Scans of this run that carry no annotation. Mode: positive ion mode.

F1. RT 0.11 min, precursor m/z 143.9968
# mass|height
84.9598|100
97.0078|7
102.9484|6
102.9704|16
120.0236|20
121.9663|5
122.0193|23

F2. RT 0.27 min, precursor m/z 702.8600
# mass|height
90.9766|53
158.9641|59
226.9515|100
294.9380|4
362.9264|12

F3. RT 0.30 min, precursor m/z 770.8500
# mass|height
90.9766|42
158.9639|55
226.9514|100
362.9253|14

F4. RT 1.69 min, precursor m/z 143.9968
# mass|height
84.9597|100
97.0076|9
102.9703|17
120.0235|26
120.9806|6
121.9660|5
122.0191|27

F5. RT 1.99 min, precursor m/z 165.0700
# mass|height
56.0251|5
120.0808|41
142.9668|100
165.0695|81

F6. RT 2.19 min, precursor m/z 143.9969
# mass|height
84.9598|100
97.0075|12
102.9703|17
120.0235|30
120.9809|6
121.9659|5
122.0192|39

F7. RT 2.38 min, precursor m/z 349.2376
# mass|height
60.0245|5
84.0807|7
143.0816|29
313.2168|9
349.2369|100

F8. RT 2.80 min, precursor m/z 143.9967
# mass|height
84.9597|100
97.0076|17
102.9704|18
120.0235|34
120.9805|6
121.9660|9
122.0190|49

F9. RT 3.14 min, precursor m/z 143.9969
# mass|height
78.9973|5
84.9597|100
97.0076|22
102.9702|13
120.0234|50
120.9810|8
121.9659|16
122.0191|58

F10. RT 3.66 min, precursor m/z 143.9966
# mass|height
60.9581|10
84.9598|100
97.0076|23
102.9703|21
103.0544|8
120.0235|50
121.9660|25
122.0191|73

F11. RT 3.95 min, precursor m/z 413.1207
# mass|height
64.9778|20
77.0342|5
126.9466|5
186.9225|7
320.9996|8
324.9643|21
342.9772|56
349.1439|6
371.2232|7
396.3815|7
413.1203|100

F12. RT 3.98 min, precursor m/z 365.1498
# mass|height
231.0290|11
249.0397|6
272.0164|6
301.1063|37
319.1175|100
324.1230|14
342.0956|5
342.1332|26

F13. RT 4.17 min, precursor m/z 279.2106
# mass|height
70.0655|6
95.0857|9
107.0857|6
171.1165|13
223.1494|13
232.1226|8
252.2305|6
279.2105|100

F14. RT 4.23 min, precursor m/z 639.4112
# mass|height
214.1113|9
232.1221|47
250.1325|17
257.1172|8
275.1275|29
293.1380|4
353.2475|18
371.2582|100
372.2611|11
389.2689|22
396.2539|6
414.2641|9
439.2591|22

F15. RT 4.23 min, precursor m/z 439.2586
# mass|height
214.1112|16
232.1221|86
233.1252|5
250.1326|32
257.1168|9
275.1276|36
293.1382|8
353.2475|17
371.2583|100
372.2616|13
389.2688|22
414.2635|4

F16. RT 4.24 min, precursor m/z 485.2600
# mass|height
57.0703|4
71.0859|16
84.9597|6
177.1462|4
214.1109|7
232.1221|47
250.1338|27
252.8360|4
257.1179|9
260.1168|9
260.2395|4
275.1275|64
285.0826|6
285.1118|72
293.1383|7
303.1219|46
353.2462|9
371.2583|100
372.2628|5
389.2677|21
396.2548|5
414.2660|6
439.2576|22

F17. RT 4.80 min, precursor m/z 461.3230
# mass|height
75.0265|72
92.0529|8
209.1311|6
335.2372|30
351.1118|7
353.7260|6
375.3598|7
387.8459|6
444.2945|11
449.9697|6
450.8039|6
461.3252|100

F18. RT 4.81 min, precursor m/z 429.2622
# mass|height
286.9082|7
298.0073|8
407.2112|16
425.2192|30
429.2590|100

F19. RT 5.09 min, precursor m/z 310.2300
# mass|height
81.0698|21
145.1010|22
199.1474|26
214.1657|18
219.0514|19
226.8823|18
310.2338|100

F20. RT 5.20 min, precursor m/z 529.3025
# mass|height
124.0752|6
180.1024|48
302.7544|4
303.1700|17
334.1395|9
348.3918|4
404.2185|100
405.2193|8
411.1965|8
413.1577|4
447.2201|8
497.6582|5

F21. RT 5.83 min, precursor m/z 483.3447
# mass|height
77.0846|2
114.8716|2
179.1314|3
184.0737|27
198.9139|2
435.7820|3
451.5401|3
455.0615|3
483.3449|100

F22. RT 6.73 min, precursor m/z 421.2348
# mass|height
75.9673|86
98.8587|100
184.2216|95

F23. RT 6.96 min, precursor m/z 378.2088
# mass|height
224.1651|4
333.1502|5
335.1673|20
337.1819|100
337.3191|5
338.1845|9
355.1945|40

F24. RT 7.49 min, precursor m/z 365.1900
# mass|height
68.0280|5
72.9373|5
185.8629|5
196.0213|5
279.1037|8
281.1197|29
283.1345|6
299.1294|12
301.1459|100
319.1561|75

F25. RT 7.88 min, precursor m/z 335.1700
# mass|height
72.9374|5
90.9475|4
193.7737|3
194.0693|4
237.0569|4
255.0676|4
331.1340|14
333.1506|37
335.1668|100

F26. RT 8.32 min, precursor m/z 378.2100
# mass|height
333.1516|14
335.1667|55
336.1711|9
337.1823|100
338.1856|14
353.1784|8
355.1931|71
356.1963|10

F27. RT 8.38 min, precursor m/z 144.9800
# mass|height
62.9294|22
103.9556|12
121.9661|100
144.9818|5

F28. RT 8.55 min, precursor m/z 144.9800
# mass|height
62.9294|19
103.9555|13
121.9661|100

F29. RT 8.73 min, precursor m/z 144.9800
# mass|height
62.9294|18
103.9555|12
121.9661|100

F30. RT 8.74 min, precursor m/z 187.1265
# mass|height
77.9149|14
83.0857|22
88.0217|92
119.0559|12
122.9643|100
145.9804|22

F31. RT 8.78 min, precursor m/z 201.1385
# mass|height
56.0067|2
201.1382|100

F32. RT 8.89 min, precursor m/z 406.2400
# mass|height
185.2321|4
245.1920|4
259.2480|4
360.3271|8
363.1966|34
365.2138|100
366.2180|8
381.2056|5
383.2251|25

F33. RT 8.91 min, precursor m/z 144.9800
# mass|height
62.9294|22
103.9556|12
121.9661|100
144.9821|5

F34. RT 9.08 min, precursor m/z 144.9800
# mass|height
62.9295|18
103.9556|12
121.9662|100

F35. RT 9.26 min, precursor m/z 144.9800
# mass|height
62.9295|19
103.9556|14
121.9662|100

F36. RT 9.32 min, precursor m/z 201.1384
# mass|height
98.1200|2
201.1382|100

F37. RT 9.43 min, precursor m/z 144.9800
# mass|height
62.9295|19
103.9555|14
121.9661|100
144.9819|4

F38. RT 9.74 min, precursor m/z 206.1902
# mass|height
115.9640|63
133.9748|15
165.9906|6
184.0016|7
206.1902|100

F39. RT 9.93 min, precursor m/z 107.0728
# mass|height
55.0512|4
69.8830|5
71.0199|4
92.0492|7
107.0730|100

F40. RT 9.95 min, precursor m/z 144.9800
# mass|height
62.9294|20
103.9555|13
121.9661|100

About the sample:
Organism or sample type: Rattus
Mass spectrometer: Q Exactive
Preparation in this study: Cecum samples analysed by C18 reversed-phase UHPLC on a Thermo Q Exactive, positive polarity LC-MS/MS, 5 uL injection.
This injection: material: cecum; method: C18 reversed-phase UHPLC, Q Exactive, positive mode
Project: SEED - Rat Cecum
MassIVE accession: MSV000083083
